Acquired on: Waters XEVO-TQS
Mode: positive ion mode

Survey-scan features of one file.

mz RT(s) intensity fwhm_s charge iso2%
817.372 488 3.5e7 14 - -
796.117 488 3.4e7 8 - -
761.290 488 3.2e7 35 - -
804.952 488 3.2e7 39 - -
790.035 490 9.2e7 67 - -
790.355 490 7.7e7 57 - -
790.419 490 7.4e7 55 - -
790.291 490 7.3e7 59 - -
762.378 490 6.9e7 45 - -
816.796 490 6.5e7 27 - -
762.570 490 6.5e7 24 - -
813.082 490 6.4e7 27 - -
762.250 490 6.3e7 29 - -
762.186 490 6.2e7 41 - -
762.442 490 6.2e7 29 - -
762.699 490 6.0e7 20 - -
762.634 490 5.7e7 33 - -
816.860 490 5.5e7 24 - -
790.739 490 5.2e7 29 - -
790.675 490 5.1e7 45 - -
790.611 490 5.0e7 53 - -
762.763 490 5.0e7 24 - -
816.924 490 4.8e7 22 - -
796.501 490 4.6e7 12 - -
796.373 490 4.5e7 20 - -
801.559 490 4.5e7 16 - -
762.891 490 4.5e7 20 - -
796.437 490 4.2e7 14 - -
790.803 490 4.2e7 14 - -
801.495 490 4.1e7 14 - -
796.309 490 4.0e7 16 - -
801.367 490 4.0e7 16 - -
796.245 490 4.0e7 12 - -
817.116 490 3.9e7 16 - -
796.181 490 3.8e7 10 - -
672.045 490 3.8e7 35 - -
759.882 490 3.6e7 29 - -
628.446 490 3.5e7 12 - -
812.442 490 3.4e7 14 - -
658.536 495 4.1e7 84 - -
658.920 495 3.8e7 37 - -
804.696 495 3.6e7 41 - -
658.728 497 4.1e7 14 - -
658.600 497 4.0e7 49 - -
658.472 497 3.9e7 47 - -
599.443 497 3.3e7 10 - -
362.355 501 9.1e7 86 - -
363.444 501 8.2e7 57 - -
358.257 501 6.4e7 8 - -
363.572 501 5.0e7 10 - -
145.533 501 4.0e7 8 - -
363.379 503 9.0e7 82 - -
363.315 503 8.9e7 112 - -
363.508 503 6.7e7 35 - -
656.359 505 9.6e7 59 - -
656.167 505 9.0e7 65 - -
656.103 505 8.9e7 61 - -
657.896 505 5.5e7 84 - -
657.960 505 4.9e7 84 - -
658.024 505 4.7e7 47 - -
658.088 505 4.5e7 49 - -
658.792 505 3.8e7 16 - -
810.266 509 4.3e7 12 - -
658.664 509 4.2e7 90 - -
363.251 513 9.4e7 114 - -
362.227 513 9.1e7 114 - -
847.973 513 8.7e7 80 - -
850.022 513 8.3e7 80 - -
605.462 513 7.5e7 29 - -
632.351 513 7.4e7 41 - -
632.415 513 7.2e7 33 - -
632.223 513 7.2e7 29 - -
632.287 513 7.2e7 31 - -
632.479 513 7.1e7 27 - -
632.735 513 6.3e7 20 - -
632.671 513 6.2e7 22 - -
605.846 513 5.5e7 20 - -
600.916 513 5.5e7 12 - -
632.863 513 5.2e7 14 - -
810.522 513 4.8e7 12 - -
632.991 513 4.6e7 10 - -
810.458 513 4.5e7 8 - -
810.394 513 4.5e7 8 - -
810.650 513 4.4e7 14 - -
820.573 513 4.4e7 12 - -
810.202 513 4.3e7 12 - -
762.314 513 4.3e7 10 - -
633.055 513 4.0e7 14 - -
847.845 515 8.5e7 77 - -
631.583 515 8.3e7 27 - -
603.989 515 8.2e7 51 - -
605.526 515 7.9e7 24 - -
631.711 515 7.8e7 22 - -
632.543 515 7.6e7 35 - -
632.159 515 7.5e7 31 - -
631.647 515 7.5e7 24 - -
605.590 515 7.5e7 27 - -
632.607 515 7.3e7 24 - -
631.775 515 6.9e7 22 - -
605.654 515 6.8e7 24 - -
632.095 515 6.8e7 24 - -
605.718 515 6.7e7 22 - -
631.839 515 6.2e7 18 - -
632.031 515 6.2e7 18 - -
632.799 515 5.9e7 20 - -
631.903 515 5.6e7 20 - -
631.967 515 5.5e7 16 - -
632.927 515 4.6e7 10 - -
813.082 515 4.2e7 10 - -
820.701 515 4.1e7 8 - -
362.291 517 8.9e7 106 - -
846.181 517 8.8e7 73 - -
849.958 517 8.6e7 75 - -
631.519 517 8.3e7 29 - -
630.046 517 8.0e7 29 - -
605.782 517 6.2e7 22 - -
629.982 517 5.2e7 10 - -
800.407 517 4.5e7 10 - -
800.535 517 4.4e7 12 - -
801.431 517 4.4e7 8 - -
800.278 517 4.3e7 8 - -
762.250 517 4.2e7 12 - -
846.053 517 4.0e7 8 - -
848.037 519 9.1e7 82 - -
631.455 519 9.0e7 31 - -
850.086 519 8.9e7 75 - -
847.909 519 8.3e7 80 - -
605.910 519 4.6e7 14 - -
787.026 519 4.6e7 8 - -
605.974 519 4.5e7 14 - -
800.214 519 3.9e7 8 - -
847.141 521 9.4e7 73 - -
847.781 521 9.0e7 73 - -
605.334 521 9.0e7 35 - -
577.932 521 8.6e7 65 - -
578.124 521 8.4e7 57 - -
605.398 521 8.3e7 31 - -
578.252 521 7.1e7 53 - -
578.316 521 6.0e7 55 - -
800.343 521 4.7e7 12 - -
801.367 521 4.5e7 12 - -
605.269 523 9.4e7 45 - -
358.257 523 5.6e7 10 - -
606.038 523 5.1e7 10 - -
577.804 525 9.4e7 55 - -
577.996 527 9.2e7 55 - -
578.060 527 8.9e7 55 - -
578.188 527 7.7e7 59 - -
603.349 533 9.1e7 51 - -
601.108 533 8.9e7 71 - -
576.395 533 8.8e7 51 - -
576.459 533 8.6e7 55 - -
576.907 533 8.5e7 51 - -
601.044 533 8.3e7 71 - -
576.523 533 7.9e7 49 - -
576.651 533 7.9e7 49 - -
603.733 533 7.5e7 47 - -
846.117 533 7.0e7 71 - -
576.843 533 6.9e7 51 - -
603.861 533 6.4e7 45 - -
603.925 533 6.2e7 49 - -
578.380 533 5.6e7 49 - -
602.260 535 9.5e7 39 - -
603.285 535 9.3e7 49 - -
601.556 535 9.2e7 71 - -
847.717 535 9.1e7 73 - -
601.300 535 9.1e7 69 - -
601.620 535 9.0e7 65 - -
603.221 535 9.0e7 49 - -
602.004 535 8.8e7 53 - -
603.541 535 8.5e7 47 - -
601.172 535 8.5e7 71 - -
602.709 535 8.4e7 29 - -
603.605 535 8.2e7 53 - -
603.669 535 8.1e7 45 - -
576.587 535 8.1e7 47 - -
601.684 535 8.0e7 71 - -
601.940 535 7.3e7 67 - -
600.980 535 6.7e7 69 - -
601.812 535 6.7e7 71 - -
603.797 535 6.6e7 45 - -
599.443 535 6.5e7 29 - -
601.876 535 6.4e7 67 - -
599.379 535 6.3e7 69 - -
599.507 535 6.2e7 49 - -
795.541 535 6.1e7 18 - -
599.571 535 6.0e7 49 - -
599.315 535 6.0e7 69 - -
599.251 535 5.7e7 69 - -
599.123 535 5.6e7 29 - -
628.190 535 5.5e7 20 - -
599.187 535 5.4e7 37 - -
796.373 535 5.4e7 24 - -
599.635 535 5.3e7 29 - -
838.563 535 5.1e7 12 - -
603.413 537 9.5e7 47 - -
602.196 537 9.5e7 35 - -
686.065 537 9.4e7 12 - -
685.553 537 9.4e7 14 - -
685.617 537 9.3e7 14 - -
685.425 537 9.1e7 16 - -
603.029 537 9.1e7 43 - -
686.129 537 9.1e7 12 - -
686.193 537 8.9e7 12 - -
603.477 537 8.7e7 47 - -
602.965 537 8.6e7 35 - -
683.633 537 8.6e7 10 - -
602.901 537 8.4e7 29 - -
577.868 537 8.3e7 51 - -
685.489 537 8.2e7 14 - -
686.258 537 8.2e7 10 - -
602.773 537 8.1e7 29 - -
686.321 537 7.9e7 10 - -
602.837 537 7.5e7 22 - -
576.715 537 7.5e7 45 - -
628.382 537 6.7e7 20 - -
628.318 537 6.2e7 18 - -
628.126 537 5.5e7 20 - -
796.245 537 5.0e7 35 - -
796.309 537 5.0e7 29 - -
602.068 539 9.6e7 49 - -
686.001 539 9.5e7 14 - -
603.093 539 9.4e7 47 - -
602.132 539 9.2e7 41 - -
603.157 539 9.1e7 47 - -
686.385 539 7.5e7 10 - -
601.748 539 7.4e7 69 - -
576.779 539 7.2e7 45 - -
686.450 539 7.0e7 8 - -
628.638 539 6.4e7 10 - -
574.858 539 6.4e7 22 - -
628.574 539 6.2e7 20 - -
686.514 539 6.1e7 10 - -
686.770 539 5.9e7 8 - -
628.702 539 5.7e7 14 - -
629.278 541 4.5e7 10 - -
790.163 543 4.6e7 18 - -
144.381 545 9.2e7 63 - -
576.331 545 8.9e7 53 - -
655.399 545 5.0e7 18 - -
655.719 545 4.7e7 16 - -
599.956 545 4.4e7 12 - -
599.700 545 4.0e7 14 - -
655.527 548 5.2e7 16 - -
657.576 548 4.9e7 12 - -
655.591 548 4.9e7 18 - -
790.227 548 4.7e7 18 - -
573.386 548 4.2e7 8 - -
600.084 548 4.0e7 12 - -
147.454 550 7.4e7 18 - -
363.444 550 7.1e7 12 - -
363.508 550 5.6e7 12 - -
146.366 550 5.6e7 18 - -
817.180 550 5.3e7 18 - -
817.244 550 4.9e7 16 - -
598.995 550 4.4e7 10 - -
146.238 550 4.4e7 14 - -
657.448 550 4.1e7 14 - -
760.138 550 3.9e7 12 - -
146.430 552 8.8e7 61 - -
760.522 552 4.0e7 12 - -
804.184 554 4.0e7 12 - -
656.231 554 4.0e7 12 - -
655.975 554 3.5e7 10 - -
656.103 554 3.5e7 12 - -
816.988 556 6.2e7 16 - -
817.308 556 5.0e7 12 - -
268.676 556 4.9e7 6 - -
817.500 556 4.8e7 12 - -
817.372 556 4.8e7 12 - -
760.202 556 4.7e7 12 - -
817.564 556 4.6e7 8 - -
760.266 556 4.4e7 12 - -
760.330 556 4.4e7 12 - -
760.458 556 4.2e7 8 - -
804.312 556 4.0e7 10 - -
760.074 556 3.8e7 8 - -
804.440 556 3.7e7 6 - -
816.924 558 7.6e7 18 - -
817.052 558 6.2e7 12 - -
817.116 558 5.8e7 18 - -
234.034 562 1.5e7 10 - -
234.290 562 1.0e7 10 - -
236.275 562 9.5e6 10 - -
144.316 564 2.3e7 12 - -
146.302 564 1.6e7 12 - -
146.046 564 1.3e7 10 - -
146.110 564 1.3e7 10 - -
161.992 564 1.0e7 14 - -
161.735 564 9.2e6 14 - -
227.182 564 9.0e6 10 - -
162.248 564 8.5e6 14 - -
162.120 564 8.5e6 18 - -
162.056 564 8.4e6 16 - -
161.671 564 7.6e6 14 - -
161.799 564 7.1e6 16 - -
173.519 564 7.0e6 12 - -
162.312 564 6.8e6 16 - -
161.607 564 6.8e6 16 - -
227.310 564 6.7e6 10 - -
128.178 564 6.1e6 16 - -
128.050 564 6.0e6 10 - -
227.246 564 6.0e6 10 - -
148.095 564 5.2e6 8 - -
128.242 564 5.1e6 20 - -
147.711 564 4.7e6 8 - -
59.075 566 5.1e7 14 - -
59.011 566 5.0e7 16 - -
58.947 566 4.8e7 16 - -
59.203 566 4.8e7 14 - -
59.139 566 4.6e7 16 - -
58.755 566 4.3e7 14 - -
58.819 566 4.2e7 14 - -
58.691 566 4.2e7 14 - -
59.331 566 4.0e7 14 - -
58.627 566 3.6e7 14 - -
58.563 566 2.9e7 14 - -
145.533 566 2.7e7 12 - -
147.519 566 2.0e7 8 - -
56.065 566 1.9e7 12 - -
58.499 566 1.7e7 14 - -
55.681 566 1.7e7 12 - -
56.129 566 1.6e7 14 - -
55.937 566 1.6e7 14 - -
56.193 566 1.5e7 12 - -
56.001 566 1.5e7 14 - -
55.616 566 1.5e7 12 - -
55.745 566 1.4e7 12 - -
55.809 566 1.4e7 14 - -
56.257 566 1.4e7 14 - -
56.321 566 1.4e7 12 - -
144.252 566 1.2e7 10 - -
59.459 566 1.2e7 12 - -
173.198 566 8.7e6 12 - -
56.385 566 7.9e6 10 - -
128.306 566 7.1e6 14 - -
128.114 566 6.9e6 14 - -
82.772 566 6.5e6 10 - -
173.391 566 6.3e6 10 - -
127.730 566 6.3e6 12 - -
172.814 566 5.9e6 12 - -
267.908 566 5.9e6 10 - -
74.126 566 5.3e6 10 - -
173.006 566 5.3e6 16 - -
173.134 566 5.2e6 16 - -
82.708 566 5.1e6 8 - -
184.021 566 5.0e6 12 - -
237.748 566 4.8e6 12 - -
83.412 566 4.6e6 10 - -
150.272 566 4.6e6 14 - -
73.741 566 4.5e6 10 - -
268.228 566 4.4e6 10 - -
184.277 566 4.4e6 12 - -
184.085 566 3.8e6 20 - -
59.267 568 4.6e7 14 - -
58.883 568 4.4e7 14 - -
59.395 568 3.1e7 14 - -
55.873 568 1.7e7 12 - -
60.356 568 1.2e7 12 - -
58.434 568 9.0e6 10 - -
73.934 568 6.0e6 10 - -
149.888 568 5.6e6 16 - -
60.420 568 5.5e6 12 - -
143.036 568 5.4e6 8 - -
279.562 568 5.4e6 16 - -
128.370 568 5.1e6 14 - -
127.922 568 4.9e6 14 - -
143.996 568 4.9e6 16 - -
173.070 568 4.8e6 14 - -
184.149 568 4.7e6 16 - -
143.164 568 4.5e6 14 - -
55.424 568 4.2e6 8 - -
279.626 568 3.9e6 14 - -
195.484 568 3.6e6 12 - -
127.794 568 3.5e6 14 - -
196.828 570 2.2e7 29 - -
196.957 570 2.1e7 22 - -
222.187 570 1.9e7 10 - -
196.636 570 1.6e7 22 - -
221.867 570 1.6e7 8 - -
196.572 570 1.3e7 27 - -
221.611 570 1.1e7 14 - -
139.065 570 9.1e6 12 - -
181.651 570 6.9e6 12 - -
55.488 570 6.5e6 8 - -
182.164 570 6.4e6 14 - -
58.370 570 6.2e6 12 - -
138.617 570 6.1e6 14 - -
179.794 570 6.0e6 10 - -
139.385 570 5.9e6 16 - -
142.972 570 5.6e6 14 - -
196.188 570 5.4e6 12 - -
196.316 570 4.4e6 10 - -
138.489 570 4.4e6 16 - -
195.548 570 4.3e6 8 - -
182.484 570 4.3e6 14 - -
195.740 570 3.1e6 16 - -
184.341 570 3.1e6 29 - -
181.075 572 5.5e7 16 - -
181.203 572 5.4e7 16 - -
